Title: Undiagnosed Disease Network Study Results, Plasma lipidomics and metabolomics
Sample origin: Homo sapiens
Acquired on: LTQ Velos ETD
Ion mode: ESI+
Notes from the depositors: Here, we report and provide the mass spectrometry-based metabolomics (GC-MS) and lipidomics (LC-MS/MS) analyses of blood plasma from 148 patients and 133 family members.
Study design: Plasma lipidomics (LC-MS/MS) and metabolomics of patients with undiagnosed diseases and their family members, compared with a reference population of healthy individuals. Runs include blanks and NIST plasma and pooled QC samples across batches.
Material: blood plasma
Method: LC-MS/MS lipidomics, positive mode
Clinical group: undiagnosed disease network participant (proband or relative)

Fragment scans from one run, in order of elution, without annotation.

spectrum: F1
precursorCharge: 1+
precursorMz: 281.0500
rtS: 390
mz_array: [111.0763, 127.0751, 135.1075, 149.0830, 151.0958, 165.1894, 169.1183, 203.1390, 206.2432, 207.1611, 235.1123, 245.1931, 249.2353, 253.1727, 263.1580, 265.0721, 267.1704]
intensity_array: [4, 6, 5, 9, 18, 6, 7, 4, 40, 60, 5, 10, 6, 6, 100, 8, 17]

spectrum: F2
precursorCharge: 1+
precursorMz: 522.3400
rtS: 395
mz_array: [184.0733, 185.0770, 186.0777]
intensity_array: [100, 37, 27]

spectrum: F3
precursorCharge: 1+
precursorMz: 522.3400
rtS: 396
mz_array: [184.0301, 185.0350, 186.0283, 503.3629, 504.3212]
intensity_array: [87, 37, 22, 29, 100]

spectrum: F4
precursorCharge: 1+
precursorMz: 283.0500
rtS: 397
mz_array: [104.0568, 123.0381, 133.1523, 135.1548, 139.1852, 167.9939, 177.0397, 184.1801, 191.1772, 208.1015, 213.1832, 223.0282, 241.1022, 247.2327, 264.3070, 265.2636, 267.0036, 268.2871]
intensity_array: [8, 9, 15, 10, 18, 5, 41, 7, 8, 15, 18, 6, 11, 26, 17, 100, 30, 12]

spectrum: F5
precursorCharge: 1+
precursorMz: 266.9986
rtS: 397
mz_array: [129.0727, 145.1042, 183.0915, 248.9793, 249.9863]
intensity_array: [40, 45, 100, 18, 24]

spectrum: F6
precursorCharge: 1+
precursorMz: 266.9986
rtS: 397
mz_array: [109.0897, 121.0076, 122.9603, 129.0083, 138.1522, 144.9899, 151.1224, 165.1432, 166.9311, 169.0757, 176.1733, 177.2089, 179.0595, 207.2165, 209.1408, 211.2246, 249.3008, 257.7500]
intensity_array: [8, 9, 19, 13, 7, 18, 6, 7, 11, 34, 27, 17, 10, 11, 18, 34, 100, 6]

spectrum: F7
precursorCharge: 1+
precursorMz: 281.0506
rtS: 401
mz_array: [73.0010, 125.0065, 135.1615, 148.8806, 149.9514, 170.9334, 197.0901, 205.0842, 206.1268, 207.0297, 211.2212, 223.0343, 235.2162, 241.1968, 263.1305, 265.0203, 266.9668, 267.9390]
intensity_array: [8, 5, 9, 12, 13, 13, 5, 15, 30, 55, 6, 23, 16, 10, 100, 34, 10, 8]

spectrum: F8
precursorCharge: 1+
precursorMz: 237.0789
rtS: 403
mz_array: [104.0880, 105.0442, 123.1654, 134.9008, 163.1641, 177.1502, 190.9125, 193.0433, 204.9707, 209.0702, 214.0899, 219.1562, 220.1760]
intensity_array: [43, 4, 9, 6, 7, 6, 16, 5, 5, 11, 4, 100, 5]

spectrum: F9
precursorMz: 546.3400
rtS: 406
mz_array: [104.1068, 105.1101, 184.0733, 185.0772, 186.0779, 528.3354, 546.3459]
intensity_array: [47, 14, 100, 35, 23, 12, 46]

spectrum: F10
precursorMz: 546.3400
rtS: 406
mz_array: [184.0343, 185.0191, 186.0120, 485.1919, 526.2956, 527.3148, 528.3011, 529.3055]
intensity_array: [25, 8, 4, 4, 4, 44, 100, 46]

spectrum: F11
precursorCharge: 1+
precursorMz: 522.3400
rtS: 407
mz_array: [104.1068, 105.1101, 184.0732, 185.0769, 186.0776, 504.3348, 522.3456]
intensity_array: [45, 14, 100, 40, 26, 13, 28]

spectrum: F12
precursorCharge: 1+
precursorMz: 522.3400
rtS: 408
mz_array: [184.0703, 185.0311, 186.0644, 502.3559, 503.3622, 504.3446]
intensity_array: [25, 11, 5, 4, 30, 100]

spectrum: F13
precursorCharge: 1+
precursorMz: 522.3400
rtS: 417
mz_array: [104.1068, 105.1101, 184.0733, 185.0768, 186.0777, 504.3355, 522.3459]
intensity_array: [45, 15, 100, 41, 27, 13, 32]

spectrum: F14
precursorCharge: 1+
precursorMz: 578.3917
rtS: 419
mz_array: [147.1301, 165.1026, 211.2213, 279.2935, 520.3104, 541.3906, 559.4676, 560.4131]
intensity_array: [7, 7, 4, 7, 100, 4, 31, 30]

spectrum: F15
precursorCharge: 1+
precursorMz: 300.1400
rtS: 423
mz_array: [72.0991, 101.1317, 127.9610, 168.1242, 184.0560, 200.1966, 211.0335, 239.2816, 241.1093, 243.1930, 245.0098, 254.2776, 258.1688, 268.0515, 272.3223, 282.2133, 283.1628, 284.1150]
intensity_array: [6, 8, 13, 5, 11, 17, 7, 5, 4, 18, 17, 9, 12, 9, 21, 53, 100, 15]

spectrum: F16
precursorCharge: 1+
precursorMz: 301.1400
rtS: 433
mz_array: [115.1496, 123.1037, 159.1324, 173.1931, 177.1468, 203.1587, 206.9218, 212.0882, 213.1172, 229.2690, 231.2326, 241.2549, 244.1492, 245.1624, 265.1514, 273.1374, 277.1924, 283.2265]
intensity_array: [10, 9, 23, 9, 12, 14, 15, 11, 16, 21, 15, 52, 13, 15, 20, 38, 12, 100]

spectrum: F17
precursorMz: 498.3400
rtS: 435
mz_array: [184.0731, 185.0768, 186.0776, 498.3462]
intensity_array: [100, 40, 32, 8]

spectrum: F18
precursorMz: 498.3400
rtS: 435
mz_array: [183.9904, 184.9992, 186.0172, 478.3179, 479.2872, 480.2747]
intensity_array: [91, 40, 26, 4, 35, 100]

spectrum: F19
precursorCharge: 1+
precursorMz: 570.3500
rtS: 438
mz_array: [104.1068, 133.0859, 184.0733, 510.2675, 511.2695, 552.3447, 570.3528]
intensity_array: [53, 4, 100, 15, 15, 9, 16]

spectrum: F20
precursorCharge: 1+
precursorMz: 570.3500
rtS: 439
mz_array: [183.9539, 371.1545, 510.2125, 511.2091, 552.2719, 553.3425]
intensity_array: [18, 11, 18, 10, 100, 35]

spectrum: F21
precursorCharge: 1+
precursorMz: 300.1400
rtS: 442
mz_array: [115.9375, 157.0863, 168.0068, 194.0871, 212.1852, 212.9578, 227.0352, 228.0374, 239.2067, 240.0363, 241.0334, 241.9681, 254.2610, 255.1567, 265.2693, 282.2203, 283.1273, 284.1250]
intensity_array: [8, 12, 12, 22, 8, 19, 14, 8, 19, 9, 11, 10, 28, 9, 16, 74, 100, 20]

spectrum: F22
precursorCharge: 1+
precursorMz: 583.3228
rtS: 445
mz_array: [104.1068, 138.0411, 155.0110, 167.9526, 179.0401, 184.0729, 185.0766, 186.0781, 198.0895, 204.8201, 282.9542, 330.8101, 498.2564, 503.3887, 508.4783, 527.2921]
intensity_array: [33, 9, 14, 8, 7, 50, 16, 18, 11, 8, 8, 8, 100, 8, 8, 9]

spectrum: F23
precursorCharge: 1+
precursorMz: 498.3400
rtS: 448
mz_array: [104.1068, 105.1101, 184.0732, 185.0769, 186.0777, 480.3352, 498.3454]
intensity_array: [39, 12, 100, 37, 23, 8, 25]

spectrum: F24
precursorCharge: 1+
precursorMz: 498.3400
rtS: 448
mz_array: [104.0805, 184.0015, 184.9892, 479.2801, 480.1719]
intensity_array: [7, 31, 10, 100, 26]

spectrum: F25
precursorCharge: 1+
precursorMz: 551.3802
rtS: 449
mz_array: [146.9818, 346.3330, 368.3154, 492.3079, 551.3815]
intensity_array: [99, 53, 6, 100, 23]

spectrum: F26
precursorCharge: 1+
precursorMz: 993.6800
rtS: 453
mz_array: [478.2616, 479.2547, 480.2459, 496.2576, 497.2543, 498.2431, 510.2982, 511.2619, 599.3269, 600.3563, 601.3406]
intensity_array: [12, 18, 11, 72, 100, 62, 5, 7, 14, 27, 25]

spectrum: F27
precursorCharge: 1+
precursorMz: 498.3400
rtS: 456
mz_array: [104.1069, 105.1101, 184.0734, 185.0771, 186.0778, 480.3354, 498.3459]
intensity_array: [49, 15, 100, 39, 30, 12, 33]

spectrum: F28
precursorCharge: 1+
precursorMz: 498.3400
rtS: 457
mz_array: [104.0302, 183.9761, 185.0045, 185.9747, 478.3222, 479.2678, 480.2500]
intensity_array: [6, 23, 10, 6, 5, 36, 100]

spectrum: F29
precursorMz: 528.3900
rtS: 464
mz_array: [104.1068, 184.0732, 510.3831, 528.3953]
intensity_array: [45, 100, 11, 52]

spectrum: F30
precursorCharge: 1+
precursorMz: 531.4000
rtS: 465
mz_array: [104.1068, 105.1101, 184.0733, 185.0769, 186.0777, 513.3948, 531.4058]
intensity_array: [44, 15, 100, 38, 30, 13, 36]
